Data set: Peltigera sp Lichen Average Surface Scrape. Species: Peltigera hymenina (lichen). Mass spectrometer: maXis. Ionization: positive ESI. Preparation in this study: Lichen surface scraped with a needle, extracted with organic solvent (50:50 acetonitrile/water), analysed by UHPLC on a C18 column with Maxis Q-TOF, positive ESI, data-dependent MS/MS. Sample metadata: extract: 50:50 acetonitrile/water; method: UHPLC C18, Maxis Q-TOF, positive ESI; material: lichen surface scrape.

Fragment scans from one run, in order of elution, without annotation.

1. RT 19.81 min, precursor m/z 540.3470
STRONG, >30%: 540.354 | MEDIUM, 5-30%: 265.954 362.926 441.291 495.266 499.321 537.566 538.385 | WEAK, <5%: 129.983 154.914 197.139 226.951 336.945 384.962 423.237 475.333 477.211 503.325 529.358 529.867 537.392 537.866

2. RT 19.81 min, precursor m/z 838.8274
STRONG, >30%: 173.077 226.951 | MEDIUM, 5-30%: 158.962 173.890 175.125 200.059 227.950 362.920 423.348 430.909 439.136 442.371 477.224 498.918 500.320 566.886 634.879 636.907 702.863 703.444 772.247 775.549

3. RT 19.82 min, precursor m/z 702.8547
STRONG, >30%: 226.952 430.912 566.886 | MEDIUM, 5-30%: 158.966 209.025 218.108 251.003 329.140 362.929 371.166 377.714 463.339 476.881 496.139 498.903 567.879 631.467 634.879 635.295 640.493 699.573 701.211

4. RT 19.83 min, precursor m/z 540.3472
STRONG, >30%: 94.124 107.046 223.276 226.946 265.956 276.145 314.279 330.007 336.920 437.864 441.299 443.322 460.553 469.323 479.362 499.315 507.131 511.443 534.905 537.388 537.576 538.391

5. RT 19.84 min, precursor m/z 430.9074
STRONG, >30%: 226.952 | MEDIUM, 5-30%: 129.987 135.118 137.976 149.032 154.973 158.965 159.966 173.080 227.955 294.941 359.217 362.931 366.297 391.256 392.212 392.259 416.247 428.339 429.090 429.303 429.329

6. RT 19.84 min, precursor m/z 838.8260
STRONG, >30%: 173.077 226.948 566.891 | MEDIUM, 5-30%: 158.964 174.084 174.947 218.887 294.935 316.000 362.924 430.908 441.293 499.316 567.294 634.871 635.283 636.311 702.860 703.250 705.336 706.220 835.602

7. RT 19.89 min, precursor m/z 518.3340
STRONG, >30%: 518.340 | MEDIUM, 5-30%: 121.095 135.099 144.081 175.948 189.180 236.177 279.072 300.219 382.298 384.090 449.370 473.289 475.322 476.322 479.302 481.370 485.335 498.943 499.855 515.135 516.357

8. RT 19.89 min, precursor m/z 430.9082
STRONG, >30%: 158.964 226.950 | MEDIUM, 5-30%: 118.085 135.009 147.087 159.121 172.073 195.098 208.923 275.159 294.933 342.233 371.207 388.938 391.253 392.257 393.248 402.279 413.344 415.254 428.312 428.435

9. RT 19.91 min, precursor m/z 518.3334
STRONG, >30%: 140.961 205.086 257.112 322.249 333.701 355.032 364.944 430.907 449.365 453.180 454.481 474.296 475.319 476.311 477.331 479.310 481.358 488.334 490.117 515.367 515.866 516.360

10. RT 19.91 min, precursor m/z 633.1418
STRONG, >30%: 226.952 362.926 633.149 | MEDIUM, 5-30%: 158.961 215.160 224.063 294.926 360.933 374.100 430.909 499.313 500.322 533.147 553.639 562.337 567.309 586.314 619.331 626.409 630.376 631.193 631.437

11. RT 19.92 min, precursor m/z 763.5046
STRONG, >30%: 151.146 196.058 201.951 217.757 226.951 242.917 248.203 249.296 282.173 284.985 301.210 311.276 323.068 412.357 425.187 430.927 475.328 508.435 588.428 612.928 756.818 761.541

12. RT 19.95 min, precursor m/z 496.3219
STRONG, >30%: 226.951 362.927 496.329 | MEDIUM, 5-30%: 158.962 188.898 294.939 358.297 430.914 454.979 491.370 493.358 494.338 494.412 494.550 | WEAK, <5%: 195.195 222.052 362.794 373.193 441.281 466.299 480.389 485.339

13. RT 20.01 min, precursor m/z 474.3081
STRONG, >30%: 474.314 | MEDIUM, 5-30%: 200.944 226.950 232.129 236.149 273.146 277.144 336.930 351.202 351.698 384.793 393.292 403.669 405.114 409.183 437.310 438.284 463.830 464.143 471.282 471.342 472.339

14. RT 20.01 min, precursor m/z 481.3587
STRONG, >30%: 441.297 461.426 479.436 481.366 | MEDIUM, 5-30%: 122.107 173.074 174.936 215.183 225.136 226.152 257.144 271.845 321.325 336.338 399.060 421.361 422.365 442.303 462.423 474.409 479.315 479.345

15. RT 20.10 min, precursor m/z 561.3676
STRONG, >30%: 561.374 | MEDIUM, 5-30%: 56.936 134.851 144.073 145.103 225.105 235.098 249.106 250.126 285.274 297.752 305.132 331.990 333.268 493.345 518.324 550.819 556.711 557.284 559.339 559.381 559.511

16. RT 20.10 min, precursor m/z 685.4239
STRONG, >30%: 685.432 | MEDIUM, 5-30%: 149.039 197.971 204.098 211.057 211.992 217.094 261.100 291.163 337.259 353.234 355.077 394.698 469.932 480.829 498.905 547.470 550.482 648.415 650.442 667.352 683.421

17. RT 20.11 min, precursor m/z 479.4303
STRONG, >30%: 321.322 461.423 462.428 | MEDIUM, 5-30%: 60.044 167.071 226.131 226.957 227.146 242.923 262.734 340.244 405.345 421.352 422.361 441.299 445.501 446.346 463.422 464.436 477.317 477.425 477.783

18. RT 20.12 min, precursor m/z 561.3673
STRONG, >30%: 561.372 | MEDIUM, 5-30%: 135.092 135.113 171.072 195.178 226.947 249.113 250.091 251.128 256.200 337.284 362.928 389.252 411.359 428.827 493.351 497.335 508.574 523.002 558.559 559.382 559.519

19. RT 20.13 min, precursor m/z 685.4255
STRONG, >30%: 685.430 | MEDIUM, 5-30%: 146.118 158.967 163.033 167.078 173.080 200.943 265.963 374.254 375.209 416.242 430.901 484.958 510.236 559.513 582.388 615.029 624.833 635.438 642.764 649.427 681.936

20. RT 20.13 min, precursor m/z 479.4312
STRONG, >30%: 322.322 423.355 441.297 461.429 462.427 | MEDIUM, 5-30%: 212.013 218.066 226.134 321.326 343.368 410.121 413.202 413.279 422.368 441.346 442.295 442.335 449.480 461.326 463.436 477.335 477.811

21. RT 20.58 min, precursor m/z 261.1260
STRONG, >30%: 261.129 | MEDIUM, 5-30%: 132.963 145.905 150.963 152.926 154.946 176.964 181.987 186.931 196.920 199.931 201.937 212.239 219.925 233.061 236.878 237.050 243.892 245.889 252.866

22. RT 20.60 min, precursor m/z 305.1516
STRONG, >30%: 113.099 142.856 143.857 180.883 184.882 193.860 197.896 208.901 217.858 217.878 234.876 247.887 262.858 263.906 264.897 266.987 272.962 277.940 280.864 285.860 291.905 301.885
